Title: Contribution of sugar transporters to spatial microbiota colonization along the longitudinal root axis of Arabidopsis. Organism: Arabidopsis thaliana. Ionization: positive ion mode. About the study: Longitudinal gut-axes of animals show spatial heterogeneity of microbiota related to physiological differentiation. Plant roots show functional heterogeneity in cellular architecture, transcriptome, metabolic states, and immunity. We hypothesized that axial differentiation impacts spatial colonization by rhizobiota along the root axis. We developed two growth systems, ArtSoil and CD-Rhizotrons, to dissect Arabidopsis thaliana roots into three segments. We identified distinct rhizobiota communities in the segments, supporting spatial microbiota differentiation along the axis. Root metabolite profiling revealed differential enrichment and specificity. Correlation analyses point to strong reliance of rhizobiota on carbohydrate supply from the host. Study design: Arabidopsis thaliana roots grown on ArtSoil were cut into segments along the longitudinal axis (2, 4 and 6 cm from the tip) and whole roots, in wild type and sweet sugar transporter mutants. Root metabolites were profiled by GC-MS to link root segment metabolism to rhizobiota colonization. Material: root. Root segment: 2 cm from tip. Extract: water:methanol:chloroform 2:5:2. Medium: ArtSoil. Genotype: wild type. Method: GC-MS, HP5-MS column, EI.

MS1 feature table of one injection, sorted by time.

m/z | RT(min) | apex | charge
214.172 | 23.74 | 1.3e4 | -
368.346 | 23.74 | 1.3e4 | 1
229.196 | 23.74 | 1.3e4 | 1
158.109 | 23.74 | 1.2e4 | -
303.306 | 23.74 | 1.2e4 | 1
227.181 | 23.74 | 1.2e4 | -
92.061 | 23.74 | 1.1e4 | -
191.181 | 23.74 | 1.1e4 | 1
367.340 | 23.74 | 1.1e4 | -
136.124 | 23.74 | 1.1e4 | -
287.276 | 23.74 | 1.1e4 | -
273.260 | 23.74 | 1.0e4 | -
274.267 | 23.74 | 1.0e4 | -
94.077 | 23.74 | 1.0e4 | -
115.057 | 23.74 | 1.0e4 | -
327.031 | 23.74 | 1.0e4 | 1
118.078 | 23.74 | 1.0e4 | -
169.105 | 23.74 | 9.8e3 | -
288.283 | 23.74 | 9.8e3 | -
197.134 | 23.74 | 9.0e3 | -
395.370 | 23.74 | 9.0e3 | -
241.198 | 23.74 | 8.9e3 | -
231.212 | 23.74 | 8.9e3 | 1
151.149 | 23.74 | 8.5e3 | 1
302.299 | 23.74 | 8.3e3 | -
234.235 | 23.74 | 8.0e3 | -
172.125 | 23.74 | 7.5e3 | -
61.012 | 23.74 | 7.1e3 | -
128.064 | 23.74 | 7.0e3 | -
165.165 | 23.74 | 6.7e3 | 1
233.228 | 23.74 | 6.5e3 | -
142.079 | 23.74 | 6.5e3 | -
183.119 | 23.74 | 6.3e3 | -
301.291 | 23.74 | 6.2e3 | -
216.186 | 23.74 | 6.0e3 | -
221.227 | 23.74 | 5.7e3 | -
235.243 | 23.74 | 5.6e3 | -
181.105 | 23.74 | 5.6e3 | -
186.140 | 23.74 | 5.4e3 | -
195.121 | 23.74 | 5.4e3 | -
196.128 | 23.74 | 5.3e3 | -
341.323 | 23.74 | 5.2e3 | -
353.323 | 23.74 | 5.2e3 | -
370.362 | 23.74 | 5.0e3 | 1
182.113 | 23.74 | 4.9e3 | -
484.413 | 23.74 | 4.8e3 | -
248.249 | 23.74 | 4.7e3 | -
257.226 | 23.74 | 4.6e3 | -
217.092 | 23.74 | 4.6e3 | -
141.072 | 23.74 | 4.5e3 | -
327.306 | 23.74 | 4.5e3 | -
339.308 | 23.74 | 4.3e3 | -
485.419 | 23.74 | 4.3e3 | -
188.155 | 23.74 | 4.2e3 | -
104.063 | 23.74 | 4.2e3 | -
179.180 | 23.74 | 4.1e3 | -
193.195 | 23.74 | 4.0e3 | -
289.289 | 23.74 | 3.9e3 | -
168.098 | 23.74 | 3.8e3 | -
239.182 | 23.74 | 3.7e3 | -
284.249 | 23.74 | 3.5e3 | -
243.211 | 23.74 | 3.4e3 | -
65.039 | 23.74 | 3.1e3 | -
458.398 | 23.74 | 3.0e3 | 1
406.088 | 23.74 | 3.0e3 | -
290.208 | 23.74 | 2.8e3 | -
170.110 | 23.74 | 2.8e3 | -
127.055 | 23.74 | 2.8e3 | -
184.124 | 23.74 | 2.5e3 | -
189.165 | 23.74 | 2.0e4 | 1
199.150 | 23.74 | 1.9e4 | -
228.188 | 23.74 | 1.1e4 | -
200.157 | 23.74 | 9.5e3 | -
283.244 | 23.74 | 9.4e3 | -
125.134 | 23.74 | 8.8e3 | 1
345.264 | 23.74 | 7.0e3 | 1
205.196 | 23.74 | 6.9e3 | 1
253.197 | 23.74 | 5.7e3 | -
101.043 | 23.74 | 5.4e3 | 1
116.064 | 23.74 | 5.3e3 | -
291.216 | 23.74 | 5.3e3 | 1
219.212 | 23.74 | 5.2e3 | 1
99.117 | 23.74 | 5.1e3 | -
217.098 | 23.74 | 5.0e3 | -
342.328 | 23.74 | 4.7e3 | -
254.204 | 23.74 | 4.0e3 | -
193.197 | 23.74 | 3.6e3 | -
242.203 | 23.74 | 3.4e3 | -
328.315 | 23.74 | 3.4e3 | -
197.080 | 23.74 | 3.4e3 | -
89.042 | 23.74 | 3.1e3 | -
198.139 | 23.74 | 2.9e3 | -
444.382 | 23.74 | 2.8e3 | -
241.197 | 23.75 | 8.7e3 | -
343.037 | 23.75 | 4.4e3 | -
192.995 | 23.75 | 4.7e3 | -
156.008 | 23.76 | 3.5e3 | -
356.073 | 23.76 | 3.2e3 | -
215.181 | 23.84 | 2.9e3 | -
403.046 | 23.84 | 2.9e3 | -
